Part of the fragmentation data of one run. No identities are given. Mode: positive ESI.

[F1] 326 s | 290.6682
#mass	intensity (%)
130.0257	22
131.0005	32
139.0298	21
162.8230	19
162.9035	24
167.0422	24
184.0757	100
189.9352	21
224.1106	19
227.1967	20
246.9927	23
256.0076	21
281.7043	36
289.0998	29

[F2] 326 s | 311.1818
#mass	intensity (%)
158.0392	21
184.0710	24
186.0455	24
196.9243	31
214.9431	29
225.9526	21
240.0951	45
256.0038	100
262.0182	22
274.0901	54
276.0172	25
290.1529	28
293.1666	24
299.1490	22

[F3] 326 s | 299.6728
#mass	intensity (%)
104.1061	35
136.9317	26
149.0065	35
154.9410	16
162.9440	16
180.9527	22
181.1536	19
184.0743	48
216.9742	28
283.1763	18
291.1691	100
296.0641	18
297.9554	22
299.6704	73

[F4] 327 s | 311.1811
#mass	intensity (%)
86.1054	43
97.1007	47
104.1053	73
123.1230	45
156.0750	60
184.0818	44
196.9358	64
237.9988	44
256.0019	100
274.0106	48
292.1187	57
299.6788	95
307.1667	48
308.6905	73

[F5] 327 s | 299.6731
#mass	intensity (%)
124.9999	22
131.0019	27
166.0800	32
167.0413	36
184.0712	64
198.9718	39
221.0377	24
245.1090	25
256.9720	23
257.2589	37
262.2305	23
290.8802	70
291.1659	93
299.6754	100

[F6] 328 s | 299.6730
#mass	intensity (%)
104.1045	30
156.0349	27
162.9453	28
184.0712	100
199.9803	31
213.9377	26
229.9793	26
239.0518	26
254.9940	27
281.9091	34
287.0753	28
290.8045	33
291.1657	49
299.6731	56

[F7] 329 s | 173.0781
#mass	intensity (%)
74.9318	5
122.0180	3
131.9308	12
149.9373	6
150.0131	10
173.0781	100

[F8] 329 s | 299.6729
#mass	intensity (%)
84.9490	16
116.9927	14
139.0349	27
141.8490	25
154.9411	17
184.0627	18
192.9616	15
199.9813	13
202.9953	14
210.9688	34
240.1071	17
250.9593	13
291.1752	41
299.6744	100

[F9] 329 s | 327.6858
#mass	intensity (%)
93.0228	21
125.1247	23
148.0333	27
163.0097	20
165.9558	25
170.9618	25
244.9168	20
256.0019	32
261.1360	22
281.7578	27
282.1678	55
291.1659	49
326.1717	24
327.6876	100

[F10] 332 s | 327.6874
#mass	intensity (%)
95.0143	14
124.9996	11
159.0428	14
172.9609	11
184.0755	18
244.1281	12
276.1041	11
282.1729	14
282.7018	13
291.1724	39
299.6794	38
310.1608	15
318.9416	12
327.6846	100

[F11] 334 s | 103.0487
#mass	intensity (%)
79.0167	23
84.9591	4
87.9862	6
88.0232	100
91.0297	5
97.0274	41
100.0282	7
101.0219	6
103.0505	7

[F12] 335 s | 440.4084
#mass	intensity (%)
85.1037	24
175.9811	12
178.1102	10
270.9799	11
302.8969	18
340.3204	30
353.6652	11
368.1992	11
370.3732	17
372.1466	14
377.1517	11
383.1757	13
397.2402	16
440.4036	100

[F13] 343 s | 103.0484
#mass	intensity (%)
79.0172	34
88.0223	100
97.0271	88
100.0823	9

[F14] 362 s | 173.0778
#mass	intensity (%)
103.9982	7
141.9590	6
149.9402	10
149.9623	6
161.0627	11
165.9988	5
167.9443	8
173.0778	100

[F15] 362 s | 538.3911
#mass	intensity (%)
184.0732	59
222.1796	17
253.0214	14
258.1109	12
275.8120	18
302.2528	12
334.8430	15
345.3813	16
363.8577	11
373.2477	12
442.8430	13
475.7994	11
483.2585	13
538.3917	100

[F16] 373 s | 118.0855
#mass	intensity (%)
118.0456	6
118.0858	100
118.1213	8

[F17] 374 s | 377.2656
#mass	intensity (%)
95.0829	6
142.0700	8
262.9393	5
271.0845	7
273.9592	7
287.2314	6
288.1096	9
303.8839	7
311.2984	8
319.1983	5
336.7474	8
375.1949	12
375.2587	8
377.2688	100

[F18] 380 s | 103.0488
#mass	intensity (%)
78.9068	9
79.0182	32
88.0234	100
97.0281	94
100.0320	11
103.0518	15

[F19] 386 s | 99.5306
#mass	intensity (%)
87.0044	95
88.0216	34
96.0082	100

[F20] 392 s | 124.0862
#mass	intensity (%)
113.9656	13
124.0873	100

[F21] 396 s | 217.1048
#mass	intensity (%)
175.9586	61
176.9993	61
177.0220	100
194.9933	74
213.0009	61

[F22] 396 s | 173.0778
#mass	intensity (%)
131.9344	7
149.9380	17
150.0123	9
173.0759	100

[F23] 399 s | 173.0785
#mass	intensity (%)
90.9014	8
130.9286	6
143.9948	8
148.9718	8
155.9809	10
167.9493	11
173.0771	100

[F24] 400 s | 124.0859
#mass	intensity (%)
99.9471	5
124.0853	100

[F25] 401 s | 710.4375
#mass	intensity (%)
116.0720	12
123.0778	9
129.0760	9
197.1370	10
228.1968	96
229.2010	25
246.2032	19
326.1717	24
385.2759	24
414.2231	9
456.7397	9
605.2952	9
707.8726	9
710.4380	100

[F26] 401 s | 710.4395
#mass	intensity (%)
116.0727	20
121.0998	4
228.1949	67
229.1980	12
246.2048	6
319.1939	4
326.1769	14
339.1156	5
385.2743	28
414.9843	4
483.2041	4
490.7490	4
643.0057	6
710.4420	100

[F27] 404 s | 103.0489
#mass	intensity (%)
79.0173	17
88.0217	64
92.0507	6
97.0279	100
100.0334	11
103.0503	5

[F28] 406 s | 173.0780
#mass	intensity (%)
130.9703	10
133.9288	5
133.9505	4
149.9389	11
167.9348	5
173.0783	100

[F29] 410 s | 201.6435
#mass	intensity (%)
129.0762	22
141.9330	19
149.9810	21
163.0666	29
169.8096	52
170.1276	38
171.0315	25
179.1301	35
180.0749	19
184.0636	25
185.0318	26
188.1314	100
190.1311	31
199.1381	55

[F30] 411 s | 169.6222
#mass	intensity (%)
129.1287	50
143.0861	100
145.8095	40
145.9831	60
146.9711	43
151.9639	45
166.9685	77

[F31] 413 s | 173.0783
#mass	intensity (%)
150.0112	8
167.9478	13
173.0765	100

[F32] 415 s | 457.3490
#mass	intensity (%)
212.7948	5
248.0276	4
259.0925	4
300.1798	4
304.2592	4
318.9093	4
338.2419	7
339.2603	4
367.1941	20
368.1945	8
384.2453	5
385.1949	6
397.2847	4
457.3502	100

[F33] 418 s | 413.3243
#mass	intensity (%)
107.9652	6
115.0367	5
149.0019	8
151.0384	6
162.9682	5
334.2138	5
336.2092	5
337.2016	6
367.1910	16
372.1730	8
374.1649	10
375.1798	5
398.1021	5
413.3246	100

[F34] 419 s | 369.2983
#mass	intensity (%)
182.9510	9
185.1325	9
198.9650	11
258.8315	8
276.1403	11
308.1427	9
309.1227	9
316.0692	5
326.2686	14
326.7808	17
326.9134	10
330.9964	8
367.2000	57
369.2972	100

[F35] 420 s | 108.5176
#mass	intensity (%)
77.9956	30
79.0134	30
87.0013	78
90.9465	38
96.0046	100
97.0112	84
98.9533	70

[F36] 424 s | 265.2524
#mass	intensity (%)
83.0880	13
133.0740	10
140.9986	12
154.9828	10
177.1669	11
178.1637	7
185.1284	14
186.0724	9
193.1576	13
226.9403	10
247.2447	9
249.2271	12
254.2933	7
265.2558	100

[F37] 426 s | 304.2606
#mass	intensity (%)
147.1195	4
175.0791	3
177.0152	3
177.1650	2
180.8898	2
191.1787	3
192.0881	3
194.9827	2
198.9048	4
217.0892	3
227.8421	3
298.0498	4
302.2919	2
304.2576	100

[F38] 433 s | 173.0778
#mass	intensity (%)
87.0422	7
132.9311	4
137.9659	8
149.9419	10
150.0157	11
155.9762	6
167.9483	9
173.0768	100

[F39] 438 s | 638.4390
#mass	intensity (%)
98.0597	12
116.0692	34
117.0722	8
210.0863	5
228.1948	73
229.1986	11
246.2095	12
257.2493	5
313.2737	55
314.2769	11
326.1691	6
337.2196	6
425.7758	5
638.4403	100

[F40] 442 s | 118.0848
#mass	intensity (%)
94.9418	6
102.9501	5
118.0851	100

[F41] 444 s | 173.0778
#mass	intensity (%)
80.9469	10
126.9605	5
131.0291	8
131.9286	18
154.9714	6
173.0789	100

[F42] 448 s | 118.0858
#mass	intensity (%)
116.9633	7
117.9600	16
117.9805	9
118.0865	100

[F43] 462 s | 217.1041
#mass	intensity (%)
82.9439	6
133.9744	6
134.0595	6
134.9265	6
137.9235	5
143.1024	6
151.9285	7
153.9336	6
174.9450	4
194.9814	12
217.1031	100

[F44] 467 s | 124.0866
#mass	intensity (%)
123.0368	7
123.0786	8
124.0273	13
124.0864	100

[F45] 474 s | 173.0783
#mass	intensity (%)
119.0615	12
130.0569	9
131.9266	13
149.9408	16
153.9601	14
154.9690	5
173.0776	100

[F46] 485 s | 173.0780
#mass	intensity (%)
113.9402	6
130.0559	6
131.9296	3
132.9297	5
149.9451	12
150.0050	6
154.9658	7
173.0770	100

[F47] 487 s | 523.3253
#mass	intensity (%)
82.9437	4
184.0714	11
260.9547	4
299.0514	4
346.0753	6
346.9724	3
388.1161	3
395.4851	6
424.2675	3
452.7961	4
463.2482	3
521.0712	3
521.3133	34
523.3256	100

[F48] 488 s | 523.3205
#mass	intensity (%)
130.0777	4
190.9686	4
197.2010	4
274.0783	4
337.2157	5
359.6616	4
409.1884	6
419.1870	5
467.2596	7
468.9690	4
516.4789	5
520.3112	4
521.3115	22
523.3199	100

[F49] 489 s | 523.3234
#mass	intensity (%)
140.0642	5
210.9035	4
242.8466	4
276.1764	4
324.9182	5
386.9993	4
413.2232	6
425.2685	5
465.2246	5
472.3434	4
514.9230	4
517.5870	4
521.3114	39
523.3224	100

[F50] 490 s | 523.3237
#mass	intensity (%)
104.1088	10
129.9715	7
184.0775	9
194.9596	6
225.8740	6
230.8399	7
241.0713	8
307.0780	7
348.0153	9
348.0589	9
405.1170	7
488.8609	7
521.3097	28
523.3237	100

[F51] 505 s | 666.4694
#mass	intensity (%)
116.0709	18
184.8821	2
228.1947	38
229.2001	9
246.2082	7
268.2581	3
321.0580	3
326.1775	8
341.2565	4
341.3064	13
342.3218	5
393.0499	2
648.4504	4
666.4694	100

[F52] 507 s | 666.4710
#mass	intensity (%)
98.0608	8
116.0681	46
134.0780	12
228.1943	61
341.2248	6
341.2969	23
341.3395	9
342.3073	19
455.7248	7
494.4930	7
498.8358	8
645.3649	8
648.4515	11
666.4728	100

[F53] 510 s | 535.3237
#mass	intensity (%)
132.9825	4
282.2824	6
285.0123	6
286.8118	5
327.8298	7
329.9604	6
336.9351	8
354.8098	5
358.2969	7
362.2452	5
494.7805	8
517.0675	7
532.3939	8
535.3255	100

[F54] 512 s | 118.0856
#mass	intensity (%)
85.9401	13
118.0857	100

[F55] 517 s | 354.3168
#mass	intensity (%)
113.0793	17
117.0700	16
121.0667	14
148.0904	16
159.1185	25
182.0416	14
184.0405	20
255.2318	18
268.0204	18
313.2875	23
331.1528	14
331.2985	58
349.3137	15
354.3182	100

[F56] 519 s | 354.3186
#mass	intensity (%)
93.0340	19
117.0759	10
130.1076	11
131.0919	13
145.1043	10
216.9181	10
286.8292	11
313.3014	13
314.0713	12
331.3001	100
343.2959	13
349.3119	12
350.2946	10
354.3172	26

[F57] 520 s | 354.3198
#mass	intensity (%)
95.0132	15
131.0901	13
156.0119	7
157.0992	10
168.1117	10
238.0714	10
264.0795	9
280.9707	12
313.2149	8
313.2837	19
314.2941	10
331.3045	100
332.3018	19
354.3172	64

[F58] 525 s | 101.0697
#mass	intensity (%)
87.9727	6
88.9990	8
98.0055	18
101.0691	100

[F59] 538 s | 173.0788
#mass	intensity (%)
130.0604	6
131.9379	7
140.0193	6
148.9419	5
148.9766	8
173.0785	100

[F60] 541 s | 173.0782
#mass	intensity (%)
85.0610	9
119.9519	8
121.9329	11
126.9662	8
130.0281	15
153.9709	10
154.9788	10
155.9705	12
173.0785	100

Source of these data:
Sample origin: Mus musculus
Acquired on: maXis
Study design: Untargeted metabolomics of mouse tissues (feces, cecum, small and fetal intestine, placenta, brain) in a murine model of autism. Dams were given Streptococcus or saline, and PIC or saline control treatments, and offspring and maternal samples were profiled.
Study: CalTech murine model autism study
